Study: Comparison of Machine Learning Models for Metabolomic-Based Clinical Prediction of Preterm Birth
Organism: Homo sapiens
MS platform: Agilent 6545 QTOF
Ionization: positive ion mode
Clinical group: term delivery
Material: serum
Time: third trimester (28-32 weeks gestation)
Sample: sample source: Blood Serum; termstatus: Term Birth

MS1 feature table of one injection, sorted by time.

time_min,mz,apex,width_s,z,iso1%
2.42,211.094,9.2e2,8,-,-
2.42,104.008,1.0e3,98,-,-
2.43,229.104,8.4e2,14,-,-
2.43,239.138,7.4e2,8,-,-
2.43,197.078,9.9e2,11,-,-
2.44,136.075,9.7e2,7,-,-
2.44,142.938,9.0e2,47,-,-
2.45,202.143,4.1e3,6,-,-
2.45,224.126,7.9e2,10,-,-
2.45,223.082,1.5e3,8,-,-
2.45,188.128,1.0e3,9,-,-
2.46,163.034,2.8e3,5,-,-
2.46,94.065,7.4e2,6,-,-
2.46,169.047,3.6e3,12,1,10
2.47,139.094,8.8e2,6,-,-
2.48,275.109,3.3e3,9,1,13
2.48,192.065,1.3e3,7,-,-
2.48,216.123,1.0e3,6,-,-
2.48,305.084,9.1e2,10,-,-
2.49,195.082,3.7e3,18,1,11
2.49,219.083,1.5e3,6,-,-
2.50,86.060,7.6e2,7,-,-
2.52,215.052,1.6e3,12,-,-
2.52,256.115,7.5e2,12,-,-
2.53,226.105,9.0e2,8,-,-
2.53,118.065,1.4e3,6,-,-
2.54,225.123,1.9e3,9,1,17
2.54,210.049,2.7e3,6,-,-
2.54,119.072,1.5e3,6,-,-
2.54,257.098,1.0e3,8,-,-
2.55,149.059,5.2e3,6,1,12
2.55,243.083,4.8e3,7,-,-
2.55,188.068,4.1e3,6,-,-
2.55,167.067,2.4e3,11,-,-
2.55,102.046,2.3e3,6,-,-
2.55,172.096,2.0e3,11,-,-
2.55,105.069,1.4e3,7,-,-
2.55,107.049,5.6e3,6,1,11
2.55,91.054,4.6e3,6,1,9
2.55,77.038,3.8e3,6,-,-
2.55,282.119,1.7e3,4,-,-
2.55,283.164,1.6e3,7,1,19
2.55,279.130,7.5e2,6,-,-
2.56,93.070,2.2e3,6,-,-
2.56,287.109,7.7e2,7,-,-
2.56,105.044,7.7e2,6,-,-
2.56,122.088,1.4e3,7,-,-
2.56,250.038,1.2e3,5,-,-
2.56,191.078,9.4e2,6,-,-
2.57,98.059,1.1e3,6,-,-
2.58,273.093,1.0e3,7,-,-
2.58,328.138,3.1e3,18,1,16
2.58,310.127,1.1e3,17,-,-
2.59,175.107,4.0e3,7,1,8
2.59,216.084,1.9e3,9,-,-
2.59,189.043,1.8e3,5,-,-
2.59,187.057,1.2e3,8,-,-
2.60,92.536,8.6e2,4,-,-
2.61,87.080,8.3e2,5,-,-
2.61,118.046,8.2e2,6,-,-
2.64,106.004,7.5e2,111,-,-
2.65,211.057,1.5e3,12,-,-
2.66,203.052,2.8e3,7,-,-
2.66,159.065,1.0e3,7,-,-
2.66,240.101,1.4e3,9,-,-
2.67,115.023,7.3e2,6,-,-
2.69,158.117,6.0e3,5,1,8
2.69,114.091,2.5e3,7,-,-
2.69,173.080,3.6e3,9,-,-
2.69,204.123,3.4e3,5,1,10
2.70,90.091,3.7e3,8,-,-
2.70,261.059,2.1e3,6,-,-
2.70,285.177,1.9e3,5,-,-
2.70,239.077,1.1e3,6,-,-
2.71,133.105,1.8e3,7,-,-
2.74,89.507,5.9e3,113,-,-
2.74,181.094,1.6e3,14,-,-
2.75,274.127,1.0e3,7,-,-
2.75,231.083,2.8e3,7,-,-
2.76,180.101,1.2e3,6,-,-
2.76,193.046,8.5e2,6,-,-
2.76,186.073,2.5e3,5,-,-
2.76,187.094,2.0e3,5,-,-
2.77,326.242,9.7e2,6,-,-
2.78,261.120,2.1e3,13,1,17
2.78,146.041,7.5e2,4,-,-
2.79,125.060,1.6e3,4,-,-
2.79,120.531,1.1e3,5,-,-
2.79,205.044,3.3e3,5,1,10
2.80,195.063,9.8e2,5,-,-
2.81,164.068,2.2e3,5,-,-
2.81,193.094,8.5e2,6,-,-
2.82,240.122,1.4e3,14,-,-
2.82,155.118,9.7e2,4,-,-
2.82,165.052,7.6e2,11,-,-
2.82,334.172,2.2e3,5,1,16
2.83,185.042,3.6e3,5,-,-
2.83,224.126,1.7e3,6,-,-
2.83,226.105,1.0e3,9,-,-
2.83,185.078,3.2e3,6,-,-
2.83,307.161,1.3e3,5,-,-
2.83,299.159,1.2e3,5,-,-
2.83,239.088,9.0e2,7,-,-
2.84,216.123,4.7e3,4,1,11
2.84,321.141,3.0e3,5,1,14
2.85,84.959,2.9e3,166,-,-
2.85,203.146,1.2e3,5,-,-
2.85,240.084,1.1e3,6,-,-
2.85,320.157,3.3e3,5,-,-
2.85,218.175,1.2e3,4,-,-
2.86,147.052,5.2e3,6,1,7
2.86,61.007,1.0e3,18,-,-
2.86,182.078,1.8e3,6,-,-
2.86,233.099,1.3e3,38,-,-
2.87,132.003,5.2e3,164,-,-
2.87,125.986,4.9e3,180,-,-
2.87,158.002,2.0e3,130,-,-
2.87,221.089,8.4e2,7,-,-
2.88,207.087,5.6e3,5,1,19
2.88,171.062,4.1e3,4,1,7
2.88,215.088,3.4e3,5,1,9
2.88,224.089,1.3e3,7,-,-
2.88,130.065,8.8e2,9,-,-
2.88,152.107,8.2e2,4,-,-
2.88,284.111,7.6e2,8,-,-
2.88,201.073,2.4e3,5,-,-
2.89,167.067,3.9e3,4,-,-
2.89,228.084,1.6e3,4,-,-
2.89,170.079,1.2e3,7,-,-
2.90,197.078,4.0e3,5,-,-
2.90,206.102,9.5e2,4,-,-
2.90,133.099,7.4e2,4,-,-
2.90,225.074,7.3e2,2,-,-
2.90,211.093,2.6e3,5,-,-
2.90,289.124,1.1e3,5,-,-
2.91,212.128,1.6e3,4,-,-
2.91,123.091,1.6e3,19,-,-
2.91,178.122,8.2e2,29,-,-
2.91,155.068,7.8e2,11,-,-
2.91,319.138,7.4e2,5,-,-
2.91,302.146,1.7e3,4,-,-
2.91,191.092,8.9e2,4,-,-
2.92,259.074,3.2e3,4,-,-
2.92,255.083,1.7e3,10,-,-
2.92,222.079,1.5e3,4,-,-
2.93,184.169,1.8e3,5,-,-
2.94,164.068,2.1e3,6,-,-
2.95,172.133,7.8e2,5,-,-
2.95,212.149,2.0e3,5,-,-
2.95,125.024,9.5e2,3,-,-
2.96,117.540,1.8e3,4,-,-
2.96,219.053,1.6e3,5,-,-
2.96,233.077,2.6e3,4,-,-
2.96,296.064,1.2e3,5,-,-
2.97,116.070,1.6e3,6,-,-
2.97,177.111,7.7e2,5,-,-
2.97,220.114,2.0e3,5,-,-
2.97,133.086,7.3e2,5,-,-
2.98,264.613,9.8e2,3,-,-
2.98,125.107,8.3e2,5,-,-
2.98,181.047,1.7e3,5,-,-
2.98,148.038,8.0e2,4,-,-
2.99,379.710,2.5e3,4,2,44
2.99,138.053,1.7e3,7,-,-
2.99,149.023,1.1e3,5,-,-
2.99,188.031,4.8e3,5,-,-
2.99,242.100,1.7e3,6,-,-
2.99,273.093,1.2e3,5,-,-
3.00,138.091,1.1e3,8,-,-
3.00,228.120,9.4e2,5,-,-
3.02,207.023,2.1e3,4,-,-
3.02,121.520,2.1e3,4,-,-
3.02,437.310,1.3e3,3,-,-
3.02,195.063,1.3e3,8,-,-
3.02,249.064,1.1e3,3,-,-
3.02,247.012,9.1e2,5,-,-
3.03,180.063,2.6e3,15,-,-
3.03,101.007,1.9e3,4,-,-
3.03,147.030,2.3e3,38,-,-
3.03,289.124,1.3e3,5,-,-
3.03,214.143,9.3e2,5,-,-
3.04,232.154,3.8e3,5,1,14
3.04,203.088,1.4e3,6,-,-
3.05,231.120,1.6e3,4,-,-
3.05,110.059,1.1e3,4,-,-
3.06,167.067,2.8e3,5,-,-
3.06,248.148,8.2e2,4,-,-
3.07,238.106,2.2e3,4,-,-
3.07,257.149,1.2e3,5,-,-
3.07,254.099,8.2e2,5,-,-
3.07,170.081,2.1e3,5,-,-
3.08,192.063,2.7e3,5,-,-
3.08,170.117,2.6e3,4,-,-
3.08,212.090,1.8e3,5,-,-
3.08,151.039,9.4e2,4,-,-
3.08,190.047,8.8e2,3,-,-
3.08,201.073,4.2e3,6,-,-
3.08,257.098,4.0e3,5,1,13
3.08,183.073,2.4e3,4,-,-
3.08,279.131,1.4e3,10,-,-
3.08,293.146,8.4e2,4,-,-
3.09,215.089,3.3e3,5,-,-
3.09,176.073,1.6e3,5,-,-
3.09,130.526,1.3e3,4,-,-
3.09,110.011,1.1e3,5,-,-
3.09,227.052,1.0e3,4,-,-
3.09,276.143,8.0e2,3,-,-
3.09,163.034,7.2e2,10,-,-
3.09,140.068,3.5e3,11,-,-
3.10,169.097,1.6e3,4,-,-
3.10,239.088,1.5e3,5,-,-
3.10,184.094,1.4e3,7,-,-
3.11,229.069,4.2e3,6,-,-
3.11,144.101,1.5e3,5,-,-
3.11,165.052,9.8e2,5,-,-
3.11,235.105,7.6e2,4,-,-
3.11,225.110,1.5e3,7,-,-
3.11,194.117,8.9e2,12,-,-
3.12,201.109,1.5e3,5,-,-
3.12,186.112,9.7e2,4,-,-
3.13,172.133,3.4e3,3,1,12
3.14,200.128,7.3e2,5,-,-
3.14,219.053,4.9e3,5,1,10
3.14,251.055,1.9e3,3,-,-
3.14,107.541,1.5e3,5,-,-
3.14,133.051,1.1e3,4,-,-
3.15,219.072,1.0e3,2,-,-
3.16,204.158,1.1e3,4,-,-
3.16,280.078,9.2e2,4,-,-
3.16,225.118,2.1e3,2,-,-
3.16,224.089,2.0e3,10,-,-
3.16,124.075,8.6e2,4,-,-
3.17,173.080,2.1e3,7,-,-
3.17,87.028,1.7e3,5,-,-
3.17,183.063,4.8e3,7,-,-
3.18,329.203,5.3e3,3,1,14
3.18,106.041,2.2e3,3,-,-
3.18,128.107,1.4e3,4,-,-
3.18,257.080,1.2e3,4,-,-
3.18,58.065,8.4e2,4,-,-
3.18,210.074,7.6e2,16,-,-
3.19,173.128,3.0e3,3,1,12
3.19,126.555,2.6e3,4,-,-
3.19,149.057,8.6e2,5,-,-
3.19,152.067,7.3e2,6,-,-
3.19,207.023,2.6e3,4,-,-
3.19,193.084,1.1e3,5,-,-
3.20,100.112,9.8e2,4,-,-
3.20,258.206,8.2e2,4,-,-
3.20,287.109,3.1e3,5,1,14
3.20,146.117,2.4e3,3,-,-
3.20,168.100,1.9e3,5,-,-
3.20,243.181,7.3e2,3,-,-
3.21,247.114,3.6e3,5,1,10
3.21,126.055,1.8e3,4,-,-
3.21,242.175,7.7e2,10,-,-
3.22,108.044,8.7e2,4,-,-
3.22,267.142,2.1e3,4,-,-
3.23,231.083,3.6e3,5,-,-
3.23,208.094,2.5e3,12,-,-
3.23,111.043,9.0e2,5,-,-
3.23,334.172,9.5e2,4,-,-
3.23,142.086,8.1e2,7,-,-
3.24,190.144,8.4e2,4,-,-
3.24,214.143,3.1e3,3,-,-
3.24,143.070,2.8e3,3,-,-
3.24,253.067,8.1e2,5,-,-
3.25,261.121,4.0e3,13,-,-
3.25,165.052,1.2e3,4,-,-
3.26,103.075,7.8e2,4,-,-
3.26,182.138,7.4e2,4,-,-
3.27,276.143,5.3e3,4,1,15
3.27,165.112,4.2e3,3,1,8
3.27,201.073,3.9e3,6,-,-
3.27,221.090,2.5e3,7,-,-
3.27,105.525,1.2e3,4,-,-
3.27,96.520,7.7e2,3,-,-
3.27,140.107,7.7e2,4,-,-
3.27,102.033,1.5e3,3,-,-
3.27,249.064,1.4e3,4,-,-
3.27,255.083,1.2e3,10,-,-
3.27,491.655,1.1e3,3,2,34
3.27,113.059,8.0e2,5,-,-
3.28,404.214,5.4e3,3,1,17
3.28,260.110,3.2e3,3,-,-
3.28,169.016,2.1e3,4,-,-
3.28,180.063,9.9e2,7,-,-
3.28,163.084,7.9e2,4,-,-
3.28,199.067,5.0e3,4,1,6
3.28,169.061,3.4e3,3,1,11
3.28,175.034,3.3e3,5,-,-
3.28,283.164,1.6e3,11,-,-
3.28,131.036,8.5e2,4,-,-
3.29,153.052,2.5e3,4,-,-
3.29,164.068,1.4e3,6,-,-
3.29,189.075,1.1e3,4,-,-
3.29,335.156,9.2e2,7,-,-
3.29,191.042,9.0e2,5,-,-
3.29,273.130,1.8e3,8,-,-
3.30,258.169,3.6e3,3,1,14
3.30,250.104,2.0e3,4,1,16
3.30,238.104,1.3e3,6,-,-
3.30,256.115,1.3e3,6,-,-
3.31,272.135,9.7e2,4,-,-
3.31,309.180,7.2e2,7,-,-
3.32,207.073,4.2e3,2,-,-
3.32,101.949,1.2e3,51,-,-
3.32,197.128,9.6e2,3,-,-
3.33,146.117,8.2e2,3,-,-
3.34,199.059,3.0e3,3,-,-
3.34,582.297,1.5e3,4,1,27
3.34,220.057,9.6e2,3,-,-
3.35,271.114,2.4e3,9,-,-
3.35,351.151,1.4e3,7,-,-
3.35,228.122,9.7e2,2,-,-
3.35,254.099,8.4e2,7,-,-
3.35,57.069,7.4e2,3,-,-
3.35,323.156,3.9e3,9,1,19
3.35,167.997,1.7e3,4,-,-
3.35,115.075,1.2e3,5,-,-
3.35,167.068,1.1e3,5,-,-
3.35,222.112,9.9e2,11,-,-
3.35,378.198,9.4e2,3,-,-
3.35,103.528,9.3e2,3,-,-
3.35,98.975,9.0e2,4,-,-
3.35,223.094,8.5e2,2,-,-
3.35,124.041,7.4e2,5,-,-
3.36,247.048,3.4e3,4,1,9
3.36,277.117,1.8e3,7,1,20
3.36,191.029,1.2e3,4,-,-
3.36,109.064,1.1e3,4,-,-
3.36,124.007,8.6e2,4,-,-
3.36,145.086,1.6e3,4,-,-
3.36,289.124,1.5e3,6,-,-
3.36,183.101,1.5e3,4,-,-
3.36,169.047,8.7e2,3,-,-
3.37,432.208,3.1e3,4,-,-
3.37,334.172,2.0e3,3,-,-
3.37,196.094,9.2e2,12,-,-
3.38,243.182,4.7e3,3,2,29
3.38,241.068,2.9e3,5,1,25
3.38,184.097,2.8e3,3,-,-
3.38,163.034,1.4e3,4,-,-
3.38,485.356,1.2e3,4,-,-
3.38,228.127,8.4e2,3,-,-
3.38,395.177,1.5e3,4,-,-
3.38,425.188,1.2e3,2,-,-
3.38,211.143,1.0e3,4,-,-
3.38,237.073,1.0e3,4,-,-
3.38,202.047,9.1e2,4,-,-
3.38,349.138,8.7e2,6,-,-
3.39,260.149,3.1e3,5,-,-
3.39,367.182,2.2e3,5,-,-
3.39,202.107,1.8e3,3,-,-
3.39,254.138,1.4e3,9,-,-
3.39,170.081,1.1e3,3,-,-
3.39,316.162,8.3e2,6,-,-
3.39,437.310,7.9e2,3,-,-
3.39,321.143,2.6e3,3,1,13
3.39,178.084,2.1e3,18,-,-
3.39,299.158,1.1e3,3,-,-
3.39,189.123,1.0e3,3,-,-
3.39,298.096,7.4e2,3,-,-
3.40,120.080,2.0e3,4,-,-
3.40,249.156,1.1e3,3,-,-
3.40,194.079,1.2e3,4,-,-
3.40,294.145,8.1e2,7,-,-
3.41,293.146,5.4e3,6,-,-
3.41,256.174,3.3e3,3,1,13
3.41,323.100,2.8e3,3,1,12
3.41,233.089,1.7e3,3,-,-
3.41,277.106,1.2e3,2,-,-
3.41,139.051,4.9e3,3,-,-
3.41,201.109,2.8e3,6,-,-
3.42,87.028,1.8e3,3,-,-
3.42,145.017,1.2e3,3,-,-
3.42,107.541,8.4e2,3,-,-
3.43,569.291,3.3e3,3,1,23
3.43,223.143,2.5e3,4,-,-
3.43,73.064,1.8e3,3,-,-
3.43,89.059,1.5e3,3,-,-
3.43,173.018,3.2e3,3,-,-
3.43,219.053,3.0e3,4,-,-
3.43,285.149,1.1e3,3,-,-
3.43,126.091,1.0e3,4,-,-
3.43,133.051,9.5e2,3,-,-
3.43,104.517,7.6e2,5,-,-
3.44,166.084,4.8e3,4,1,10
3.44,111.044,3.2e3,4,-,-
3.44,144.101,2.0e3,3,-,-
3.44,205.044,9.5e2,4,-,-
3.44,151.039,9.2e2,3,-,-
3.44,167.001,3.2e3,3,-,-
3.45,117.102,4.5e3,3,-,-
3.45,241.154,1.3e3,4,-,-
3.45,271.078,9.2e2,5,-,-
3.45,209.078,5.6e3,6,1,10
3.45,200.128,4.3e3,3,1,11
3.45,152.082,1.5e3,4,-,-
3.45,277.115,1.1e3,3,-,-
